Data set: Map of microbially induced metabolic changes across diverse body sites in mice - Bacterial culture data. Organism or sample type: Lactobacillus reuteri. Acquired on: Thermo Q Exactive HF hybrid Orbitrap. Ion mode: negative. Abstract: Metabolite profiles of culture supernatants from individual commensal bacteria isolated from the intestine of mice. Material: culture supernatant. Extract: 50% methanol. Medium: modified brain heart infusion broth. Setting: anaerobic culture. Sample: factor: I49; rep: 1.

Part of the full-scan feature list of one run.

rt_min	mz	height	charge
3.31	244.847	4.3e4	-
3.31	89.042	3.1e4	-
3.31	349.789	2.1e4	-
3.31	146.927	2.0e4	-
3.31	202.856	1.3e4	-
3.32	186.954	3.7e4	-
3.32	89.031	3.5e4	-
3.32	230.102	2.9e4	-
3.32	353.134	2.7e4	1
3.32	337.100	2.5e4	-
3.32	213.888	2.0e4	-
3.32	229.118	1.2e4	-
3.33	256.936	3.7e4	-
3.33	89.042	3.1e4	-
3.33	310.103	3.0e4	1
3.33	309.108	2.5e4	-
3.33	343.892	2.2e4	-
3.33	451.181	2.0e4	-
3.33	288.873	1.9e4	-
3.33	231.966	1.7e4	-
3.34	204.050	4.8e4	1
3.34	250.107	2.0e4	-
3.34	293.074	1.3e4	-
3.35	261.063	3.0e4	-
3.35	263.102	2.3e4	-
3.35	243.043	1.7e4	-
3.35	437.166	1.6e4	-
3.35	279.058	1.5e4	-
3.35	115.897	1.5e4	-
3.35	215.885	1.4e4	-
3.36	167.055	5.1e4	-
3.36	100.914	3.8e4	-
3.37	323.084	2.8e4	-
3.37	296.087	1.2e4	-
3.38	100.952	3.6e4	-
3.38	89.019	2.7e4	-
3.38	325.139	1.7e4	-
3.38	318.069	1.6e4	-
3.38	115.943	1.3e4	-
3.38	136.862	1.3e4	-
3.39	89.030	3.5e4	-
3.39	351.786	1.9e4	-
3.39	89.249	1.9e4	-
3.39	144.066	1.5e4	-
3.39	411.879	1.5e4	-
3.41	118.004	1.2e5	-
3.41	89.019	3.0e4	-
3.41	89.042	2.8e4	-
3.42	89.031	2.2e4	-
3.43	89.042	3.0e4	-
3.43	250.071	2.6e4	-
3.44	100.952	2.1e4	-
3.45	89.031	2.9e4	-
3.45	109.999	2.9e4	-
3.45	89.017	2.2e4	-
3.45	209.066	1.6e4	-
3.45	325.100	1.4e4	-
3.45	298.103	1.2e4	-
3.46	187.021	1.8e4	-
3.47	157.025	3.2e4	-
3.47	121.981	3.0e4	-
3.47	89.017	2.7e4	-
3.47	107.956	1.8e4	-
3.48	243.097	6.9e4	1
3.48	329.134	6.8e4	1
3.48	212.055	3.5e4	-
3.48	89.019	2.4e4	-
3.48	287.123	1.2e4	-
3.49	158.045	2.2e4	-
3.49	289.742	2.0e4	-
3.49	287.745	1.7e4	-
3.49	226.799	1.4e4	-
3.50	316.737	1.0e5	-
3.50	226.829	6.8e4	-
3.50	224.802	5.2e4	-
3.50	266.063	4.3e4	-
3.50	89.030	3.2e4	-
3.50	226.801	1.8e4	-
3.50	380.712	1.2e4	-
3.51	240.134	5.4e4	-
3.51	318.736	4.3e4	-
3.51	100.914	2.8e4	-
3.51	89.031	2.6e4	-
3.51	330.165	1.9e4	-
3.51	276.111	1.4e4	-
3.51	351.079	1.3e4	-
3.53	90.029	1.9e4	-
3.53	144.045	1.6e4	-
3.54	160.061	4.5e4	-
3.54	182.118	1.3e4	-
3.55	186.954	1.8e4	-
3.56	96.960	4.7e4	-
3.56	98.949	2.7e4	-
3.56	59.996	2.2e4	-
3.56	100.915	1.9e4	-
3.57	89.018	2.9e4	-
3.58	124.954	3.7e4	-
3.58	89.017	2.4e4	-
3.59	100.952	2.6e4	-
3.59	274.118	1.5e4	-
3.59	441.149	1.5e4	-
3.60	241.972	7.6e4	-
3.60	129.019	6.9e4	-
3.60	220.064	4.4e4	-
3.60	89.020	3.0e4	-
3.60	362.134	2.1e4	-
3.60	180.878	1.9e4	-
3.60	243.080	1.8e4	-
3.61	229.951	8.1e4	1
3.61	132.900	2.5e4	-
3.61	346.103	1.7e4	-
3.61	59.013	1.4e4	-
3.61	227.959	1.3e4	-
3.62	173.045	1.9e4	-
3.62	222.810	1.8e4	-
3.62	90.028	1.7e4	-
3.62	181.939	1.2e4	-
3.63	174.076	3.5e4	-
3.63	238.020	2.5e4	-
3.63	89.019	2.3e4	-
3.63	89.017	1.9e4	-
3.65	245.965	4.4e4	1
3.65	89.030	3.0e4	-
3.65	318.108	2.2e4	-
3.66	102.019	5.7e4	-
3.66	311.085	5.0e4	1
3.66	174.040	3.7e4	-
3.66	289.103	2.0e4	-
3.67	107.025	3.3e4	-
3.67	263.123	3.2e4	-
3.67	263.038	2.6e4	-
3.67	306.069	2.6e4	-
3.67	422.116	1.6e4	-
3.67	353.155	1.2e4	-
3.68	379.134	8.2e4	1
3.68	94.004	7.9e4	-
3.68	158.900	4.3e4	-
3.68	267.059	3.8e4	1
3.68	399.150	3.5e4	-
3.68	258.108	3.4e4	-
3.68	272.103	2.7e4	-
3.68	199.977	2.5e4	-
3.68	221.053	2.0e4	-
3.68	373.171	1.9e4	-
3.68	415.043	1.8e4	-
3.68	227.959	1.5e4	-
3.68	298.996	1.5e4	-
3.68	285.105	1.5e4	-
3.68	137.891	1.3e4	-
3.69	105.960	1.1e5	-
3.69	135.894	4.2e4	-
3.69	284.087	2.4e4	-
3.69	257.030	1.8e4	-
3.70	152.022	4.1e4	-
3.70	155.082	2.4e4	-
3.70	396.000	2.1e4	-
3.70	138.055	1.9e4	-
3.70	200.069	1.7e4	-
3.70	108.020	1.5e4	-
3.70	296.955	1.4e4	-
3.70	138.019	1.4e4	-
3.71	236.092	9.6e4	1
3.71	236.041	3.9e4	-
3.71	224.055	2.4e4	-
3.71	316.113	2.4e4	-
3.71	173.007	1.4e4	-
3.72	89.009	1.2e5	-
3.72	155.034	6.7e4	-
3.72	250.950	6.7e4	-
3.72	89.039	5.8e4	-
3.72	306.093	3.5e4	-
3.72	116.011	2.1e4	-
3.72	338.095	1.8e4	-
3.72	245.092	1.4e4	-
3.73	231.043	1.7e4	-
3.73	276.875	1.6e4	-
3.73	196.072	1.2e4	-
3.74	119.036	2.4e4	-
3.74	278.872	1.7e4	-
3.74	367.149	1.7e4	-
3.74	241.057	1.6e4	-
3.74	151.947	1.5e4	-
3.74	270.978	1.2e4	-
3.75	89.009	1.0e5	-
3.75	215.959	3.5e4	-
3.75	255.059	3.1e4	-
3.75	173.993	2.2e4	-
3.75	303.919	1.7e4	-
3.75	259.985	1.5e4	-
3.75	290.049	1.5e4	-
3.75	162.022	1.4e4	-
3.75	255.821	1.4e4	-
3.75	341.893	1.3e4	-
3.75	339.896	1.3e4	-
3.75	156.027	1.2e4	-
3.77	184.022	7.2e4	-
3.77	89.028	2.4e4	-
3.77	256.962	1.7e4	-
3.77	206.066	1.6e4	-
3.77	317.124	1.4e4	-
